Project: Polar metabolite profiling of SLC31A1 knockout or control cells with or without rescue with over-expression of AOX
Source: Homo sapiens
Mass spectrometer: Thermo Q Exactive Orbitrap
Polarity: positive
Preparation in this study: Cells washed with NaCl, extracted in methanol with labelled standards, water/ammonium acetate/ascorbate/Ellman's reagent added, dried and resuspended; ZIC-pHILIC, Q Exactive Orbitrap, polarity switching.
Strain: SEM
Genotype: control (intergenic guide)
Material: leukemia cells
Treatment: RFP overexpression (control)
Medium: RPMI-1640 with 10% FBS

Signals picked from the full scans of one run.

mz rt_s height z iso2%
365.081 644 7.0e5 1 -
335.058 644 5.8e5 1 -
330.102 644 4.3e5 1 -
584.087 645 1.1e6 1 5
508.002 648 9.1e5 1 -
405.008 650 3.7e6 1 2
422.035 650 3.2e6 1 3
382.077 651 8.8e5 1 -
426.989 651 6.2e5 1 -
364.065 656 8.4e5 - -
177.051 656 7.5e5 1 -
134.045 656 5.5e5 - -
291.130 656 4.7e5 1 -
470.113 660 6.2e5 1 -
360.113 665 1.6e6 1 8
305.097 665 1.5e6 1 -
365.068 665 1.1e6 1 3
307.065 665 8.2e5 1 -
327.079 665 4.7e5 - -
277.102 668 5.9e5 1 -
404.024 673 2.0e6 1 2
164.067 687 6.2e5 1 14
123.040 688 4.1e5 1 16
428.082 693 4.9e5 1 9
619.162 699 4.4e5 1 9
201.039 703 7.9e5 1 -
444.030 708 2.5e6 1 3
383.021 719 5.5e5 1 -
361.039 720 9.2e5 1 -
378.065 720 5.4e5 1 -
400.088 728 1.4e6 1 -
480.097 729 5.6e5 1 -
402.086 734 5.5e5 1 -
407.042 734 4.4e5 1 -
133.097 751 5.1e5 1 -
371.021 762 4.9e5 1 -
366.065 765 8.4e5 - -
322.076 802 5.8e6 1 2
344.057 802 3.8e6 1 2
367.133 802 8.2e5 1 3
360.032 802 5.7e5 - -
304.066 802 5.7e5 1 -
665.126 802 4.9e5 1 8
155.127 806 7.6e5 - -
155.127 814 1.6e6 - -
137.103 814 7.5e5 - -
130.086 814 5.4e5 1 -
147.113 816 3.7e5 - -
128.953 844 3.7e5 - -
197.101 845 4.7e5 1 -
175.119 848 3.6e7 1 -
185.127 848 1.1e7 - -
176.116 848 5.2e5 1 -
158.092 848 4.3e5 1 -
184.124 850 5.1e5 - -
128.954 907 6.6e5 - -
146.165 907 3.4e5 - -
146.165 1003 5.2e5 - -
118.086 1003 3.5e5 - -
128.954 1008 5.3e5 - -
146.165 1016 4.9e5 - -
128.954 1017 6.6e5 - -
128.954 1024 7.5e5 - -
128.954 1030 8.3e5 - -
165.087 1038 4.4e5 1 -
146.165 1044 6.3e5 - -
128.954 1047 3.0e6 - -
168.946 1048 4.5e5 - -
144.927 1048 3.6e5 - -
171.149 1055 9.3e5 - -
83.060 1058 3.4e5 - -
128.953 1062 2.3e8 - -
74.096 1062 6.2e5 - -
292.876 1064 3.6e5 - -
146.165 1065 1.0e6 - -
358.917 1067 1.2e6 - -
128.947 1067 8.1e5 - -
128.961 1067 5.5e5 - -
128.915 1068 9.3e5 - -
979.761 1068 6.6e5 - -
129.957 1069 3.5e6 - -
128.948 1069 2.8e6 - -
382.877 1069 7.7e5 - -
950.732 1069 6.4e5 - -
875.769 1069 6.2e5 1 -
946.786 1069 5.0e5 - -
862.804 1069 5.0e5 - -
926.781 1069 4.7e5 - -
442.900 1069 4.2e5 - -
842.794 1071 7.6e5 - -
234.908 1071 7.2e5 - -
128.945 1071 5.0e5 - -
645.807 1071 4.1e5 - -
854.286 1071 3.8e5 - -
318.899 1072 1.6e7 1 3
296.917 1072 8.9e6 - -
464.881 1072 6.5e6 - -
526.883 1072 4.9e6 1 -
632.843 1072 4.9e6 1 5
380.899 1072 4.4e6 - -
212.936 1072 2.9e6 - -
610.860 1072 1.7e6 - -
853.786 1072 1.1e6 - -
769.804 1072 1.0e6 - -
937.773 1072 7.6e5 - -
104.008 1072 5.2e5 - -
932.700 1072 5.2e5 - -
717.828 1072 4.3e5 1 -
499.827 1072 4.3e5 - -
855.758 1072 3.5e5 - -
234.918 1074 1.1e8 1 1
340.881 1074 5.7e7 1 2
486.838 1074 1.3e7 1 3
402.881 1074 1.1e7 1 4
424.863 1074 1.1e7 1 3
486.864 1074 6.9e6 1 -
570.845 1074 5.6e6 1 5
654.826 1074 5.1e6 1 4
548.866 1074 5.0e6 - -
592.827 1074 4.4e6 1 6
252.928 1074 4.2e6 - -
676.804 1074 4.0e6 1 -
658.771 1074 3.7e6 - -
698.787 1074 3.5e6 - -
592.802 1074 3.4e6 1 11
800.806 1074 3.0e6 1 5
738.808 1074 2.8e6 - -
130.958 1074 2.5e6 - -
822.790 1074 2.4e6 - -
968.770 1074 2.2e6 1 -
358.892 1074 2.0e6 - -
804.753 1074 1.7e6 1 -
990.753 1074 1.5e6 - -
764.731 1074 1.4e6 - -
354.894 1074 1.4e6 - -
864.777 1074 1.0e6 - -
742.753 1074 1.0e6 - -
685.823 1074 8.6e5 - -
780.796 1074 8.5e5 - -
605.791 1074 6.5e5 - -
581.836 1074 6.4e5 - -
316.919 1074 6.4e5 - -
791.787 1074 6.2e5 - -
625.783 1074 5.8e5 - -
466.840 1074 3.9e5 - -
740.780 1074 3.6e5 - -
813.770 1074 3.5e5 - -
848.711 1074 3.5e5 - -
128.953 1075 3.4e8 - -
274.910 1075 9.7e7 1 2
380.873 1075 3.5e7 1 -
446.845 1075 2.3e7 1 3
552.811 1075 9.9e6 1 4
208.938 1075 8.0e6 - -
530.829 1075 4.7e6 1 5
314.902 1075 4.3e6 - -
614.806 1075 4.1e6 1 4
636.789 1075 4.0e6 - -
906.771 1075 2.7e6 - -
782.768 1075 2.2e6 - -
720.770 1075 2.0e6 1 -
420.866 1075 1.8e6 - -
760.786 1075 1.7e6 1 -
928.755 1075 1.3e6 - -
698.760 1075 1.1e6 1 24
844.767 1075 9.3e5 - -
665.818 1075 7.4e5 - -
948.758 1075 6.9e5 1 -
105.042 1075 6.6e5 - -
917.764 1075 6.5e5 - -
954.677 1075 6.2e5 - -
634.815 1075 5.5e5 - -
612.833 1075 5.5e5 - -
866.752 1075 5.4e5 - -
209.973 1075 5.1e5 - -
398.883 1075 4.8e5 - -
687.796 1075 4.8e5 - -
959.750 1075 4.8e5 - -
84.963 1075 4.7e5 - -
356.912 1075 4.5e5 - -
802.779 1075 4.4e5 1 -
678.762 1075 4.1e5 - -
601.846 1075 4.1e5 - -
771.777 1075 4.0e5 - -
970.741 1075 3.9e5 - -
910.717 1075 3.9e5 - -
550.839 1075 3.7e5 - -
603.819 1075 3.6e5 - -
168.946 1077 4.0e7 1 -
508.846 1077 5.2e6 1 -
696.814 1077 9.8e5 - -
826.735 1077 9.2e5 - -
707.806 1077 8.1e5 - -
749.793 1077 6.8e5 - -
718.797 1077 5.9e5 1 -
297.920 1077 4.3e5 - -
886.759 1077 3.8e5 - -
572.804 1077 3.6e5 - -
315.936 1077 3.5e5 - -
583.809 1077 3.4e5 - -
716.824 1078 4.5e6 - -
128.949 1078 2.5e6 - -
694.841 1078 2.0e6 1 -
811.798 1078 1.0e6 - -
727.816 1078 8.7e5 - -
895.780 1078 6.6e5 - -
758.812 1078 6.5e5 - -
833.781 1078 6.4e5 - -
82.026 1078 5.2e5 - -
422.884 1078 4.6e5 - -
106.972 1078 4.5e5 - -
465.885 1078 4.1e5 - -
250.949 1078 4.0e5 - -
541.820 1078 4.0e5 - -
739.811 1078 3.5e5 - -
884.788 1080 2.2e6 1 -
778.823 1080 1.2e6 1 -
128.915 1080 1.0e6 - -
274.926 1080 5.8e5 - -
643.835 1080 5.5e5 - -
656.799 1080 4.1e5 - -
128.963 1080 3.6e5 - -
674.831 1081 6.4e5 - -
623.825 1081 6.0e5 - -
274.923 1081 4.9e5 - -
729.789 1081 4.5e5 - -
128.991 1083 7.3e5 - -
169.980 1083 6.5e5 - -
128.916 1087 6.1e5 - -
118.086 1087 3.8e5 - -
78.956 1090 4.2e5 - -
502.812 1096 6.7e5 - -
568.782 1096 5.8e5 1 -
440.837 1096 5.6e5 - -
480.856 1096 4.7e5 - -
502.838 1096 4.1e5 - -
586.819 1096 3.6e5 - -
524.820 1096 3.5e5 - -
608.802 1096 3.5e5 - -
290.884 1097 7.0e6 1 7
356.855 1097 3.5e6 1 6
396.847 1097 2.2e6 1 6
462.819 1097 1.3e6 - -
334.873 1097 1.2e6 - -
418.855 1097 7.0e5 - -
268.902 1097 5.5e5 - -
542.858 1097 4.8e5 - -
670.801 1097 3.4e5 - -
250.891 1099 9.1e6 1 7
224.912 1100 7.1e5 - -
312.891 1100 6.1e5 - -
144.927 1102 3.4e7 1 6
184.920 1102 4.1e6 1 8
412.821 1102 8.8e5 - -
478.793 1102 6.5e5 - -
350.847 1102 5.1e5 - -
396.872 1102 4.1e5 - -
228.910 1102 3.5e5 - -
306.857 1103 2.5e6 1 12
372.828 1103 1.3e6 1 14
266.865 1105 3.6e6 1 13
78.956 1105 2.7e6 - -
428.795 1106 3.7e5 - -
160.901 1108 1.3e7 1 15
200.894 1108 1.6e6 - -
94.930 1108 1.0e6 - -
322.831 1108 7.4e5 - -
388.802 1108 4.7e5 - -
176.875 1109 1.5e6 - -
282.839 1109 1.0e6 1 23
168.946 1126 2.0e6 - -
146.165 1137 8.8e5 - -
446.845 1140 3.4e5 1 -
168.946 1154 7.4e5 - -
